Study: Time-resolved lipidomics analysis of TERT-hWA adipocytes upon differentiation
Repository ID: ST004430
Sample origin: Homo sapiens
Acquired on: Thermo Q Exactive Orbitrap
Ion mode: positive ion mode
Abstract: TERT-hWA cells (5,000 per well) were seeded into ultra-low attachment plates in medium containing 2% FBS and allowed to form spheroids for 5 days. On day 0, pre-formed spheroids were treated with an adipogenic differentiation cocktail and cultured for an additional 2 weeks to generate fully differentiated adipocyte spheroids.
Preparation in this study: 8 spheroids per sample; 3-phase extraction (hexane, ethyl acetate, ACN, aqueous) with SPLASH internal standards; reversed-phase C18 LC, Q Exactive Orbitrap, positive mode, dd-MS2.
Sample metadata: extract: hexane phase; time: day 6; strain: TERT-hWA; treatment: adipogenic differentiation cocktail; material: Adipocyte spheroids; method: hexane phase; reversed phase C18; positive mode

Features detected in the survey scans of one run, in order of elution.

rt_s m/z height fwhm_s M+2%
1002 869.664 1.5e5 13 -
1002 864.709 1.4e5 13 -
1002 252.217 5.0e4 19 -
1002 311.184 4.6e4 69 -
1002 299.258 4.5e4 32 -
1005 255.059 2.6e5 297 -
1005 402.358 4.5e4 45 -
1005 304.212 4.3e4 32 -
1007 750.662 1.0e5 24 -
1007 755.618 7.8e4 29 -
1007 626.213 5.5e4 107 -
1007 513.372 4.4e4 16 -
1010 776.678 7.3e4 27 -
1010 709.826 6.9e4 370 -
1010 781.633 6.2e4 19 -
1010 604.791 5.3e4 32 -
1010 835.622 4.0e4 16 -
1013 348.991 1.3e5 370 -
1013 895.736 1.0e5 75 -
1013 318.228 4.1e4 16 -
1015 920.313 1.6e5 11 75
1015 267.121 9.8e4 367 -
1015 745.575 8.7e4 11 -
1015 335.175 5.5e4 150 -
1015 257.100 5.1e4 59 -
1015 283.190 4.9e4 56 -
1015 305.245 4.6e4 16 -
1015 420.260 4.2e4 24 -
1015 293.136 4.2e4 35 -
1018 816.708 5.9e4 11 -
1018 377.327 5.8e4 297 -
1018 283.226 5.8e4 163 -
1018 702.537 4.7e4 43 -
1021 737.574 1.9e5 16 -
1021 732.618 1.4e5 13 -
1021 261.110 1.0e5 443 -
1021 400.903 5.1e4 252 -
1021 399.251 4.4e4 45 -
1023 897.752 1.5e5 21 -
1023 892.796 1.1e5 48 -
1023 865.770 7.7e4 51 -
1023 870.725 7.3e4 32 -
1023 343.173 5.6e4 158 -
1023 456.230 4.6e4 43 -
1023 635.881 4.0e4 13 -
1023 293.210 4.0e4 37 -
1026 845.664 2.4e5 16 -
1026 861.638 8.1e4 13 -
1026 300.181 4.5e4 51 -
1029 871.736 1.6e5 19 -
1029 866.781 1.4e5 19 -
1029 721.579 8.3e4 11 -
1029 699.597 7.8e4 13 -
1029 494.831 5.0e4 19 -
1029 316.176 4.9e4 88 -
1029 276.217 4.8e4 29 -
1031 1042.750 1.4e5 13 -
1031 814.693 1.4e5 48 -
1031 968.717 1.2e5 11 -
1031 750.636 1.1e5 13 -
1031 909.640 9.5e4 11 -
1031 462.147 7.7e4 166 -
1031 470.246 5.2e4 54 -
1034 996.749 2.1e5 11 -
1034 890.782 1.1e5 67 -
1034 538.164 5.0e4 13 -
1034 338.269 4.9e4 40 -
1034 427.847 4.8e4 24 -
1037 804.708 1.1e5 11 -
1037 863.635 1.0e5 16 -
1037 918.812 6.9e4 24 -
1037 274.171 5.2e4 123 -
1037 286.202 5.1e4 75 -
1039 735.630 2.0e5 11 -
1039 1185.925 6.3e4 11 -
1039 830.808 5.9e4 268 -
1039 309.284 5.0e4 32 -
1039 402.358 4.3e4 29 -
1039 326.254 4.0e4 46 -
1042 1012.694 2.5e5 11 -
1042 924.651 1.4e5 27 -
1042 429.319 5.8e4 51 -
1042 316.212 5.1e4 255 -
1042 327.382 4.4e4 48 -
1045 887.654 1.4e5 13 -
1045 929.607 1.3e5 21 -
1045 389.346 5.3e4 91 -
1047 385.235 6.4e4 431 -
1047 272.222 5.5e4 107 -
1050 759.591 8.4e4 11 -
1050 916.797 7.4e4 38 -
1050 317.136 6.0e4 278 -
1050 325.200 5.6e4 241 -
1050 590.398 5.0e4 59 -
1053 921.752 9.2e4 32 -
1055 1003.659 1.7e5 16 -
1055 987.685 9.8e4 13 -
1055 264.929 9.0e4 1068 -
1055 301.901 7.3e4 506 -
1055 820.779 6.4e4 436 -
1055 260.194 5.4e4 96 -
1055 420.968 5.4e4 24 -
1055 326.269 5.3e4 104 -
1058 402.825 5.4e4 48 -
1061 982.730 2.6e5 21 26
1061 712.646 7.2e4 19 -
1061 327.178 5.9e4 287 -
1063 750.794 1.1e5 1149 -
1063 349.060 9.8e4 375 -
1063 908.749 8.5e4 11 -
1063 383.169 4.3e4 35 -
1066 295.152 8.3e4 447 -
1066 323.147 7.3e4 126 -
1066 399.178 5.6e4 54 -
1066 468.816 4.7e4 59 -
1069 635.880 4.9e4 37 -
1069 352.234 4.3e4 21 -
1071 867.728 1.7e5 19 -
1071 825.638 1.1e5 16 -
1071 283.116 5.5e4 51 -
1071 253.216 4.3e4 21 -
1074 887.652 1.2e5 16 -
1074 400.903 5.3e4 35 -
1074 295.116 5.3e4 56 -
1074 305.245 4.5e4 32 -
1077 778.693 2.2e5 21 -
1077 783.648 2.1e5 19 -
1077 863.654 1.8e5 48 -
1077 923.711 8.8e4 21 -
1077 918.756 8.8e4 21 -
1077 391.108 7.7e4 343 -
1077 427.847 5.2e4 43 -
1077 427.246 4.5e4 32 -
1079 441.298 2.2e5 503 -
1079 325.163 7.0e4 303 -
1079 352.984 6.2e4 179 -
1079 281.136 5.9e4 43 -
1079 309.131 5.6e4 64 -
1079 536.803 5.4e4 120 -
1079 271.033 5.3e4 45 -
1079 352.103 5.0e4 45 -
1082 752.678 1.3e5 16 -
1082 757.633 1.0e5 16 -
1082 385.154 6.4e4 225 -
1082 310.913 6.1e4 734 -
1082 309.168 5.4e4 37 -
1082 400.828 5.3e4 43 -
1082 278.269 5.0e4 29 -
1085 420.969 6.8e4 32 -
1085 367.173 5.2e4 51 -
1085 399.250 4.8e4 35 -
1087 830.724 1.0e5 46 -
1087 835.679 9.4e4 24 -
1087 567.322 9.2e4 508 -
1087 408.917 5.9e4 174 -
1087 283.190 5.0e4 11 -
1087 255.121 4.5e4 19 -
1090 922.789 1.1e5 11 -
1090 339.142 6.9e4 281 -
1090 606.788 4.8e4 21 -
1093 276.879 6.3e4 881 -
1095 831.727 7.5e4 21 -
1098 752.791 8.3e4 562 -
1098 638.656 7.9e4 46 -
1098 332.916 7.0e4 570 -
1098 541.451 5.7e4 62 -
1098 364.233 5.5e4 32 -
1101 547.472 2.5e5 13 -
1101 860.772 2.3e5 13 -
1101 934.810 1.7e5 13 -
1101 838.839 1.5e5 908 -
1101 881.635 1.2e5 11 -
1101 1027.642 1.1e5 13 -
1101 959.652 1.0e5 11 -
1101 923.777 9.6e4 16 -
1101 888.765 8.4e4 16 -
1101 388.255 6.0e4 161 -
1101 385.292 5.7e4 35 -
1101 300.181 5.7e4 40 -
1101 402.358 5.4e4 80 -
1103 859.752 8.3e4 16 -
1103 896.798 6.2e4 22 -
1103 553.198 5.8e4 81 -
1103 278.132 5.5e4 78 -
1103 330.170 5.2e4 43 -
1106 987.682 1.2e5 19 -
1106 265.180 6.2e4 324 -
1106 355.282 5.9e4 211 -
1106 861.694 5.4e4 22 -
1106 272.259 5.1e4 59 -
1109 862.786 1.7e5 19 -
1109 856.739 1.4e5 24 -
1109 521.457 8.9e4 11 -
1109 567.892 6.7e4 437 -
1109 835.760 6.1e4 11 -
1112 1187.941 1.2e5 19 -
1112 917.685 7.2e4 19 -
1112 928.833 6.3e4 14 -
1112 389.346 5.7e4 19 -
1114 852.704 1.0e5 24 -
1114 306.191 5.8e4 110 -
1114 436.871 5.2e4 43 -
1114 288.217 4.7e4 11 -
1120 923.773 9.9e4 19 -
1120 686.440 6.5e4 45 -
1120 327.382 5.4e4 40 -
1120 334.223 5.3e4 86 -
1122 740.677 2.0e5 16 -
1122 359.241 1.7e5 563 -
1122 745.633 1.2e5 16 -
1122 918.813 9.8e4 16 -
1122 777.813 6.5e4 48 -
1122 588.553 6.3e4 32 -
1125 887.712 7.1e4 19 -
1125 317.136 5.3e4 32 -
1125 432.919 4.8e4 33 -
1128 882.755 9.6e4 40 -
1128 469.330 7.6e4 46 -
1128 481.285 7.1e4 40 -
1128 271.189 6.1e4 375 -
1128 590.398 5.1e4 16 -
1131 309.131 6.1e4 37 -
1131 787.842 5.7e4 86 -
1131 274.171 5.5e4 75 -
1131 265.142 5.3e4 338 -
1131 297.169 5.3e4 27 -
1131 311.184 5.2e4 29 -
1133 861.773 9.1e4 13 -
1133 385.184 6.8e4 370 -
1133 381.189 5.4e4 32 -
1133 541.451 5.0e4 21 -
1136 987.684 1.4e5 13 -
1136 285.131 8.7e4 367 -
1136 391.108 6.3e4 46 -
1139 327.142 9.7e4 443 -
1139 369.189 6.9e4 418 -
1139 442.302 6.9e4 46 -
1139 332.006 6.1e4 115 -
1139 394.301 5.8e4 38 -
1141 892.688 2.4e5 53 -
1141 827.654 2.2e5 16 -
1141 554.463 8.3e4 46 -
1141 835.753 8.2e4 19 -
1141 283.153 7.0e4 367 -
1141 326.269 6.2e4 40 -
1141 385.235 5.9e4 43 -
1144 946.786 1.2e5 35 -
1144 951.742 9.1e4 29 -
1144 956.757 8.1e4 27 -
1144 337.235 5.7e4 35 -
1144 397.184 5.3e4 27 -
1144 325.199 5.3e4 35 -
1144 310.223 5.0e4 19 -
1144 295.116 5.0e4 27 -
1147 863.711 2.5e5 19 -
1147 780.709 1.9e5 29 -
1147 785.664 1.6e5 19 -
1147 350.987 1.2e5 62 -
1147 972.802 8.3e4 13 -
1147 251.127 7.6e4 576 -
1147 325.163 6.3e4 40 -
1147 488.956 5.9e4 222 -
1149 331.223 7.4e4 447 -
1149 553.198 5.8e4 19 -
1152 959.747 1.8e5 11 -
1152 400.828 6.4e4 40 -
1152 352.983 5.2e4 29 -
1155 1156.833 7.6e4 11 -
1155 260.194 5.7e4 56 -
1157 889.725 8.8e4 51 -
1157 290.196 5.5e4 43 -
1160 925.802 2.6e5 19 -
1160 315.178 7.8e4 384 -
1160 638.656 5.9e4 13 -
1160 379.252 5.9e4 16 -
1160 352.233 4.9e4 29 -
1163 888.804 2.6e5 16 -
1163 962.839 2.4e5 16 -
1163 987.682 1.4e5 13 -
1163 955.757 1.1e5 29 -
1163 1055.671 1.0e5 11 -
1163 909.669 9.9e4 13 -
1163 268.176 7.2e4 410 -
1163 635.879 5.1e4 19 -
1165 575.504 2.1e5 16 -
1165 284.267 7.8e4 389 -
1168 541.450 6.3e4 27 -
1171 274.202 8.2e4 448 -
1171 263.082 8.0e4 530 -
1171 368.292 6.2e4 59 -
1171 378.321 5.1e4 16 -
1173 863.789 2.2e5 46 -
1173 1029.658 1.9e5 14 -
1173 961.667 1.8e5 14 -
1173 883.654 1.7e5 14 -
1173 910.670 1.4e5 21 -
1173 803.713 1.0e5 14 -
1173 646.460 6.3e4 33 -
1173 283.226 6.2e4 30 -
1173 278.269 5.9e4 67 -
1176 521.457 1.2e5 19 -
1176 956.866 9.7e4 16 -
1176 400.233 9.1e4 62 -
1176 343.173 5.9e4 51 -
1176 626.214 5.6e4 11 -
1176 278.132 5.3e4 49 -
1179 700.629 2.0e5 16 -
1179 389.346 6.7e4 27 -
1181 878.815 2.4e5 19 -
1181 864.800 1.2e5 33 -
1181 928.834 7.2e4 16 -
1184 705.583 1.1e5 16 -
1184 694.833 1.0e5 937 -
1187 910.785 1.9e5 41 -
1187 269.175 8.7e4 354 -
1190 446.888 8.3e4 710 -
1190 970.737 7.7e4 14 -
1190 283.153 7.5e4 56 -
1192 974.815 1.4e5 70 -
1192 1128.803 1.0e5 11 -
1192 915.743 1.0e5 16 -
1192 378.901 9.4e4 445 -
1195 760.823 2.2e5 1017 -
1195 420.968 6.6e4 118 -
1195 334.332 6.2e4 19 -
1198 384.208 1.1e5 579 -
1198 349.060 8.9e4 40 -
1198 514.877 5.9e4 27 -
1200 943.716 2.1e5 16 -
1200 478.179 6.8e4 424 -
1200 408.917 6.7e4 48 -
1203 685.437 1.3e5 48 -
1203 299.147 8.5e4 432 -
1203 391.108 6.8e4 40 -
1203 309.168 5.5e4 16 -
1206 255.059 2.2e5 43 -
1206 828.810 1.6e5 659 -
1206 325.163 6.5e4 70 -
1206 367.173 5.8e4 13 -
1209 351.100 1.9e5 46 -
1209 415.273 9.9e4 38 -
1209 285.131 8.8e4 51 -
1209 907.716 8.7e4 13 -
1209 732.602 7.5e4 11 -
1209 323.147 7.4e4 54 -
1209 469.330 6.6e4 27 -
1209 442.302 5.9e4 22 -
1211 971.748 2.1e5 16 -
1211 553.460 1.8e5 40 -
1211 429.262 9.2e4 565 -
1211 567.322 7.4e4 30 -
1211 272.941 7.0e4 35 -
1211 339.142 6.5e4 38 -
1211 385.184 6.5e4 40 -
1211 394.301 6.4e4 27 -
1214 815.785 1.1e5 11 -
1214 829.670 1.1e5 11 -
1214 573.851 1.1e5 662 -
1214 326.269 6.5e4 67 -
1214 337.235 6.2e4 19 -
1214 777.813 5.9e4 35 -
1214 271.189 5.6e4 32 -
1217 1128.802 1.1e5 16 -
1217 917.756 1.0e5 16 -
1217 641.839 9.2e4 651 -
1217 310.913 6.6e4 35 -
1219 488.956 6.7e4 62 -
1219 301.901 6.6e4 51 -
1222 443.335 1.0e5 991 -
1222 385.292 6.1e4 13 -
1225 874.856 2.3e5 13 -
1225 782.724 2.0e5 16 -
1225 990.872 1.6e5 16 -
1225 917.836 1.4e5 13 -
1225 978.836 1.3e5 16 -
1225 977.837 9.4e4 27 -
1225 937.700 9.3e4 11 -
1225 1015.714 8.0e4 11 -
1225 702.537 6.1e4 29 -
1227 915.817 8.8e4 16 -
1227 355.282 6.8e4 124 -
1227 283.226 5.1e4 29 -
1230 305.252 8.8e4 78 -
1230 560.423 8.7e4 110 -
1230 462.147 7.6e4 166 -
1233 938.817 1.4e5 32 -
1233 976.831 1.2e5 40 -
1233 257.100 7.6e4 65 -
1233 464.293 6.3e4 78 -
1235 964.856 2.7e5 13 -
1235 891.819 2.3e5 43 -
1235 989.699 2.2e5 13 -
1235 911.683 1.8e5 16 -
1235 1057.688 1.7e5 13 -
1235 938.702 8.4e4 21 -
1238 770.852 2.4e5 945 -
1238 577.519 1.8e5 13 -
1238 849.883 1.3e5 13 -
1238 832.745 1.1e5 16 -
1238 306.191 6.2e4 24 -
